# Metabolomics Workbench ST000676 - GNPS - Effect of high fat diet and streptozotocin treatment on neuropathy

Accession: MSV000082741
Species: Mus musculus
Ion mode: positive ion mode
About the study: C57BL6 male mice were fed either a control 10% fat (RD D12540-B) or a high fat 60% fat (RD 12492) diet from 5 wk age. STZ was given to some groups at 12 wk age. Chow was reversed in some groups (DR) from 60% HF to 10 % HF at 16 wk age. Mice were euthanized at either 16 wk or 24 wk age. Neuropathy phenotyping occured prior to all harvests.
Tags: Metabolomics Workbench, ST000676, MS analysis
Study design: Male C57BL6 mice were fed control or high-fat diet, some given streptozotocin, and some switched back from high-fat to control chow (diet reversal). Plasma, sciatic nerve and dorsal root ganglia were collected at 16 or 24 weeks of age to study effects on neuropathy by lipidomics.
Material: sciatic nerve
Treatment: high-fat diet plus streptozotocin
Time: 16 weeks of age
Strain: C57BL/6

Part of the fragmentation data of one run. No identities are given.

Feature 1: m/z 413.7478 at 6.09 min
m/z,I %
55.0567,5
62.0591,11
62.0630,9
84.0900,4
85.1038,4
118.9219,8
136.9275,8
136.9379,14
171.0126,6
189.0107,13
195.9660,29
223.9580,75
301.1298,41
301.1545,8
395.3935,37
395.4267,28
396.3913,100

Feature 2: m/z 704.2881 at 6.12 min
m/z,I %
124.9985,3
184.0726,100
185.0760,12
282.2845,2
563.4930,4
685.5829,3
686.5665,5

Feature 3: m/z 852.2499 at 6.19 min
m/z,I %
223.0618,2
267.0003,2
268.9958,1
281.0509,5
283.0470,2
297.0843,1
299.0760,1
341.0217,2
342.0228,2
343.0162,3
355.0709,12
356.0702,7
357.0681,9
371.1012,9
372.1017,4
373.1021,8
417.0540,1
429.0876,5
430.0898,2
431.0938,4
445.1167,5
446.1116,3
447.1168,7
503.1053,2
505.1090,1
519.1384,3
520.1416,1
579.1308,1
589.5512,1
667.5603,2
754.5403,2
765.4519,1
765.4811,2
794.5730,6
817.2084,10
852.2495,100

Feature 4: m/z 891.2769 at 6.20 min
m/z,I %
613.5552,32
614.5544,58
705.5825,37
706.5833,100
752.0202,2
806.5679,3
832.5725,4
833.5757,6
833.6119,3
873.5541,3
873.5992,7
874.5835,36
891.2850,31

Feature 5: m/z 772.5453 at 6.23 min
m/z,I %
184.0734,1
290.2834,1
336.2894,5
339.2896,27
385.2737,23
388.2600,12
419.2545,1
434.2660,2
506.2865,1
508.2824,2
587.5383,3
629.5397,2
631.5053,9
754.5289,2
770.0683,1
772.5368,100

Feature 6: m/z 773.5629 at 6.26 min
m/z,I %
336.2917,4
337.2932,5
339.2896,27
340.2914,29
385.2734,84
386.2769,100
388.2600,58
389.2635,41
435.2729,3
508.2827,6
509.2826,8
588.5455,5
631.5052,6
632.5108,59
755.5165,5
755.5449,3
771.0681,4

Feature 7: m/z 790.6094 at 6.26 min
m/z,I %
184.0724,14
603.5330,3
604.5338,5
605.5417,32
649.5177,18
732.5521,100

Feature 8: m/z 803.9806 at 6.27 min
m/z,I %
125.0009,3
184.0724,100
185.0758,4
219.1679,6
220.1768,6
265.2544,9
413.2612,24
604.5288,64
605.5152,7
605.5405,14
605.5820,10
605.6072,10
617.5531,26
618.5274,30
618.5530,67
618.5797,5
621.4916,17
623.6223,48
628.5377,14
641.6217,14
688.6199,14
688.6631,27
745.4752,19
745.4867,11
745.5107,19
782.5580,35
783.5602,30
783.5857,8
785.6620,8

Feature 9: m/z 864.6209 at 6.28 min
m/z,I %
184.0731,10
679.5652,20
806.5688,100

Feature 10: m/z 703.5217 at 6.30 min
m/z,I %
184.0729,100
523.5232,3
541.5381,4
577.5172,45
685.5611,3

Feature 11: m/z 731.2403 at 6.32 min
m/z,I %
125.0001,2
184.0730,100
185.0765,5
308.2950,7
309.2963,3
310.3089,5
311.3138,3
532.5056,3
533.5125,4
550.5141,4
551.5295,2
712.5617,3
712.5905,3
713.5614,4
713.5870,7
728.5242,4

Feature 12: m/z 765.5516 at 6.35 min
m/z,I %
623.5037,11
624.5067,100

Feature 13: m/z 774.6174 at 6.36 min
m/z,I %
184.0733,7
339.2917,10
340.2957,11
341.2945,5
385.2729,6
386.2781,12
387.2867,16
388.2613,7
389.2604,6
390.2755,2
435.2698,2
589.5546,97
624.5281,3
632.5376,2
633.5234,100
659.5977,3
716.5377,3

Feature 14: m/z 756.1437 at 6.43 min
m/z,I %
184.0729,100
262.2460,5
478.3130,11
558.5199,23
560.5420,6
570.5206,2
572.4688,28
576.5460,10
594.5543,4
694.5074,6
696.4531,6
696.4819,5
731.5966,3
734.5793,9
738.5634,3
738.5945,46
753.5811,14
753.6203,14
754.5515,4

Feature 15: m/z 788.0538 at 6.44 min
m/z,I %
184.0723,10
603.5328,100

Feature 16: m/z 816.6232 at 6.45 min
m/z,I %
184.0728,11
631.5653,80
675.5330,14
758.5687,100

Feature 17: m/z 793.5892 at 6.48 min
m/z,I %
184.0728,4
605.5498,4
606.5525,40
607.5568,30
608.5605,100
651.5296,3
652.5328,20

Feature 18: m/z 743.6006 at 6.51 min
m/z,I %
184.0728,5
601.5176,10
602.5213,100

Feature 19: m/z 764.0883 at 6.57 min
m/z,I %
120.9658,4
164.0090,5
184.0724,61
185.0762,8
186.0755,3
188.0725,3
548.5359,7
566.5225,4
566.5522,9
578.5210,17
579.5139,4
579.5399,6
584.5471,15
601.5198,15
602.5204,9
606.5574,13
623.5035,100
625.5355,4
641.5073,4
706.5336,20
721.4823,33
728.5909,34
728.6391,3
729.6160,4
742.5301,5
743.5358,3
743.5668,4
746.5919,32
746.6276,14
746.6498,4
747.6058,21
758.5812,10
759.5566,5
759.5953,5
762.0500,6
764.0885,3

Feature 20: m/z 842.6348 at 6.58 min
m/z,I %
184.0719,11
657.5783,38
701.5485,2
784.5831,100

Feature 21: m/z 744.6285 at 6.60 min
m/z,I %
252.2681,5
264.2683,22
282.2790,4
300.2889,3
534.5244,11
546.5247,48
548.5397,7
564.5355,60
582.5452,8
601.5173,5
602.5229,6
603.5266,41
726.5874,100

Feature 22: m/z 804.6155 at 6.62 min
m/z,I %
184.0727,12
605.5518,19
619.5663,5
745.4808,2
746.5668,100

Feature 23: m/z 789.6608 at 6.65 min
m/z,I %
184.0725,22
603.5286,3
604.5342,32
605.5487,3
731.6039,100

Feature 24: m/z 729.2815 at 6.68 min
m/z,I %
184.0731,4
252.2693,4
264.2672,32
265.2710,11
282.2786,6
530.5386,5
531.5256,6
547.5271,2
548.5406,23
549.5434,40
566.5522,7
567.5529,13
710.5944,37
711.5952,100

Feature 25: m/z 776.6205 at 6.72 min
m/z,I %
184.0731,4
292.2972,2
293.3025,3
339.2898,6
340.2936,5
341.2941,2
385.2733,55
386.2777,100
387.2804,70
388.2596,2
389.3036,3
390.2762,35
391.2807,52
392.2820,29
480.3079,2
508.2833,3
509.2859,7
510.2912,7
591.5428,10
633.5270,5
634.5297,8
635.5325,70
718.5754,7
758.5410,10
774.0783,4

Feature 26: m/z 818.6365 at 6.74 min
m/z,I %
184.0727,42
633.5732,6
677.5477,13
735.5710,3
760.5839,100

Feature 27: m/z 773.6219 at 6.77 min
m/z,I %
184.0731,57
185.0742,8
263.2346,4
264.2474,4
311.2597,3
312.2591,4
313.2744,37
314.2763,34
337.2740,31
338.2757,30
339.2950,6
340.2957,4
575.5050,18
575.5684,2
576.5065,100
593.5095,4
594.5181,30
714.4556,3
755.6189,17
761.6030,5
771.1048,3

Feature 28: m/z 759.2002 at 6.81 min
m/z,I %
125.0002,4
184.0728,100
185.0737,12
337.2681,2
339.2881,4
578.5469,2
605.5527,4
727.5397,5
734.5637,4
741.6255,4
756.5568,7
757.5587,2
757.5741,3

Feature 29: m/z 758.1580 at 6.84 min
m/z,I %
184.0725,100
185.0772,4
548.5322,3
572.5494,2
578.5699,2
616.5194,2
696.5453,4
733.6027,4
740.5888,2
755.5939,3
755.6260,4

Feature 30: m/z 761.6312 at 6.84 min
m/z,I %
86.0975,4
124.9997,10
184.0726,100
184.8558,5
184.9615,6
185.0746,38
496.3398,4
497.3429,5
505.3481,2
578.5223,3
759.1607,22

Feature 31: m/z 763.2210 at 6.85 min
m/z,I %
124.9996,4
184.0733,100
185.0763,33
186.0777,17

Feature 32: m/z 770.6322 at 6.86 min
m/z,I %
184.0731,56
245.2285,2
262.2531,10
560.5444,3
572.5414,19
574.5596,2
590.5497,29
608.5646,3
627.5346,6
628.5399,13
629.5398,100
752.6008,71
760.5767,3
761.5874,8
762.5920,6
763.5985,3

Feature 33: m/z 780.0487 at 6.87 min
m/z,I %
184.0730,31
264.2674,18
387.2791,32
388.2923,69
389.3063,61
390.2689,45
390.3047,62
391.2636,22
391.3214,37
392.2773,22
392.3069,45
445.2713,12
478.3233,61
479.3203,25
481.3034,12
504.3427,100
505.3239,32
577.5154,66
578.5206,39
582.5726,16
599.5529,14
605.5652,17
617.5790,28
629.5338,14
636.5293,15
638.4164,23
638.5522,62
638.5785,11
639.5336,26
651.9376,72
739.4600,19
739.4792,19
740.4659,30
760.5804,28
761.5901,38
762.6149,23

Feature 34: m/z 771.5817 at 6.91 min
m/z,I %
184.0724,100
185.0756,13
262.2524,5
263.2539,4
573.5435,16
590.5494,5
591.5535,28
599.4990,5
628.5379,9
629.5401,9
630.5430,39
723.4905,8
726.5446,4
736.6069,4
753.6066,64
754.6168,4
760.5831,60
761.5914,4

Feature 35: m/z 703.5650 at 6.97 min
m/z,I %
184.0733,27
264.2697,1
265.2377,1
266.2535,1
310.2432,1
311.2646,2
312.2564,1
314.2817,1
316.2747,1
339.2867,1
339.3001,1
340.2830,2
363.2375,1
364.2613,1
365.2739,1
391.2842,1
393.2772,1
561.5405,3
562.5273,18
605.5787,1
703.5693,100

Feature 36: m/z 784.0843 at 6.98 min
m/z,I %
124.9995,3
146.9833,3
184.0730,100
185.0764,3
578.5101,7
600.4806,2
600.5048,6
600.5255,2
604.5533,3
642.5714,2
723.4880,3
724.4639,3
724.5076,20
725.4958,6
765.6183,7
765.6432,5
765.6824,2
766.6362,2

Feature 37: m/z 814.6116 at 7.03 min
m/z,I %
184.0732,11
185.0755,3
186.0781,3
187.0828,1
628.5388,1
629.5466,5
673.4980,1
673.5608,1
727.5638,1
812.0178,1
814.6181,100

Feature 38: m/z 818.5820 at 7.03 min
m/z,I %
184.0736,7
633.5812,100
677.5503,24
760.5859,53
818.5920,82

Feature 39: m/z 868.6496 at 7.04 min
m/z,I %
184.0715,10
683.5970,41
810.5996,100

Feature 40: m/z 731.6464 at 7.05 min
m/z,I %
184.0730,36
284.2931,5
285.2976,5
533.5475,2
550.5551,13
551.5593,65
568.5646,23
569.5696,100
713.6030,4
